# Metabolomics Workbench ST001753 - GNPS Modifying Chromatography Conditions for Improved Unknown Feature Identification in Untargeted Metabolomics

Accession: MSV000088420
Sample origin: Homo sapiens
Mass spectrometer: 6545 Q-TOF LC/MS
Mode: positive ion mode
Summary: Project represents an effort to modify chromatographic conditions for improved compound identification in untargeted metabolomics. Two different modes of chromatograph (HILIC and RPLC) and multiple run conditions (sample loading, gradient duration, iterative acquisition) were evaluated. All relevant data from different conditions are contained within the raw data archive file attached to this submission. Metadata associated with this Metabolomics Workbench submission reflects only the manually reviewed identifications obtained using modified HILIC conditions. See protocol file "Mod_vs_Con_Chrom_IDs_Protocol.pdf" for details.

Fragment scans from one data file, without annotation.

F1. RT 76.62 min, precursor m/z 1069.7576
strong (>30%): 531.3582 530.3546
medium (5-30%): 1007.2372 547.3542 546.3519 532.3590 524.3690 487.2759 104.1060
weak (<5%): 1024.6934

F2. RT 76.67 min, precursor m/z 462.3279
strong (>30%): 462.3244 246.1524 245.1495 240.1632 239.1604
medium (5-30%): 294.2105 220.1331 184.0747 183.0976

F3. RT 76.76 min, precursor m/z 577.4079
strong (>30%): 577.4063 353.2281
medium (5-30%): 559.3925 433.2907
weak (<5%): 541.3835 354.2329 335.2175 184.0713 147.1104

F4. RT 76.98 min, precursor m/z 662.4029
strong (>30%): 662.4009 603.3264 479.3338
medium (5-30%): 414.2981 367.2800 184.0724 86.0964
weak (<5%): 604.3315 480.3364 339.2694

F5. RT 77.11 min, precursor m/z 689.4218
strong (>30%): 689.4190 630.3443
medium (5-30%): 629.3420 506.3511
weak (<5%): 631.3477 505.3482 184.0717 146.9799 86.0963

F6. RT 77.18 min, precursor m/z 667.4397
strong (>30%): 667.4357 184.0721
medium (5-30%): 609.3156 185.0758

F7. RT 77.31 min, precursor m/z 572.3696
strong (>30%): 572.3657 513.2973
medium (5-30%): 557.1584 514.2978 367.3131 306.2364 262.0784 184.0677 184.0351 146.9824 109.0996 86.0939 81.0662
weak (<5%): 501.3857

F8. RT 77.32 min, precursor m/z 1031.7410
strong (>30%): 1031.7365 508.3726
medium (5-30%): 550.3890 524.3699 184.0720 104.1060
weak (<5%): 627.4697 547.3568

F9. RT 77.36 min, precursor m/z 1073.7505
strong (>30%): 1073.7458
medium (5-30%): 1047.7319 550.3840 524.3638 184.0738
weak (<5%): 1055.7096 1048.7329 1042.5717 939.9241 564.4020 548.3620 532.3796 86.0960 45.0463

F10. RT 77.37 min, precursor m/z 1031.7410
strong (>30%): 1031.7362 524.3685 508.3751
medium (5-30%): 525.3774 508.4205 104.1062
weak (<5%): 612.4543 550.7172 550.3681 525.2114 105.1028

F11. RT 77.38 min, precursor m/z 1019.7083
strong (>30%): 1019.7039 524.3732
medium (5-30%): 627.4592 496.3408 184.0696
weak (<5%): 497.3475

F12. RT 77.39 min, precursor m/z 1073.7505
strong (>30%): 1073.7446 524.3681
medium (5-30%): 1047.7264 550.3871 184.0693
weak (<5%): 1055.7164 1049.5392 1048.7316 551.3729 547.3472 546.3551 489.2897 104.1047

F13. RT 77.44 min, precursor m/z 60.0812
strong (>30%): 44.0504
medium (5-30%): 60.0822 45.0572 43.0173

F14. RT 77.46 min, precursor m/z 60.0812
strong (>30%): 45.0580 44.0504
medium (5-30%): 60.0818

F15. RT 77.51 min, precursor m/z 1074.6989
strong (>30%): 1074.6976 1047.7372 524.3708 104.1073
medium (5-30%): 1048.7411 506.3597 184.0728
weak (<5%): 1049.7313 701.2748 681.3880 525.3765 86.0977

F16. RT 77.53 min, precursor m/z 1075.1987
strong (>30%): 1075.1927 104.1063
medium (5-30%): 1049.7352 1048.7339 1047.7281 525.3693 524.3674 184.0718
weak (<5%): 538.3858 506.3530

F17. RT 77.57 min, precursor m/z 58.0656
strong (>30%): 58.0660 43.0410 42.0351
medium (5-30%): 43.0549 42.1023
weak (<5%): 42.0687

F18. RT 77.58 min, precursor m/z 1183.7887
strong (>30%): 1183.7821 547.3506 546.3503
medium (5-30%): 660.4156 548.3520 524.3633 104.1082
weak (<5%): 628.2979 184.0707

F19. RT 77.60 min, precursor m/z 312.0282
strong (>30%): 252.9557 237.9909 86.0952
medium (5-30%): 222.9409 206.9491 196.9249 178.9177 149.0225 104.1056 102.0902 58.0635 57.0688 56.0587
weak (<5%): 284.0011

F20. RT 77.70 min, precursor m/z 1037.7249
strong (>30%): 547.3539 546.3508
medium (5-30%): 104.1068
weak (<5%): 548.3556 518.3143

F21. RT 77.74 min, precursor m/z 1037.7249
strong (>30%): 547.3535 546.3511
medium (5-30%): 104.1057

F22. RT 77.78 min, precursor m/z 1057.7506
strong (>30%): 547.3546 546.3505
medium (5-30%): 548.3562 104.1070

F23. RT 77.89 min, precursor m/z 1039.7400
strong (>30%): 547.3531 546.3502
medium (5-30%): 104.1067

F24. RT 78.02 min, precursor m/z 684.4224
strong (>30%): 684.4201 625.3455 501.3534
medium (5-30%): 626.3508 86.0966
weak (<5%): 502.3567

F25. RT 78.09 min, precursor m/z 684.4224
strong (>30%): 684.4196 625.3421
medium (5-30%): 626.3526 502.3592 501.3528 184.0706 104.1060 86.0959
weak (<5%): 433.2327 373.0116 223.1327 203.0060 100.1140 86.9890

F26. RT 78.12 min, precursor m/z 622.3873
strong (>30%): 622.3943 563.3080 184.0726 146.9810
medium (5-30%): 564.3135 443.2512 417.3358 283.0167 104.1059 86.0956
weak (<5%): 439.3165

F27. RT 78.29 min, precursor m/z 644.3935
strong (>30%): 644.3975 585.3153 461.3196
medium (5-30%): 586.3276 465.2284 307.0221 146.9818 104.1071
weak (<5%): 626.3665 613.2573 563.4656 462.1918 439.3377 217.1163

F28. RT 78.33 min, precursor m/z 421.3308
strong (>30%): 421.3261 403.3186 385.3093 375.3229 361.3089
medium (5-30%): 277.2159 123.1166 111.1178 95.0845 83.0850 81.0694 71.0855 69.0701 67.0542

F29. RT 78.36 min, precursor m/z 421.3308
strong (>30%): 421.3276 403.3204 385.3088 361.3089
medium (5-30%): 375.3222 367.2975 343.3006 263.2001 175.1478 161.1313 81.0696 71.0862 69.0690 57.0695

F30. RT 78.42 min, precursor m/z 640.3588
strong (>30%): 572.3666 104.1072
medium (5-30%): 573.3737 513.2942 491.2467 301.2071 219.1736 184.0701
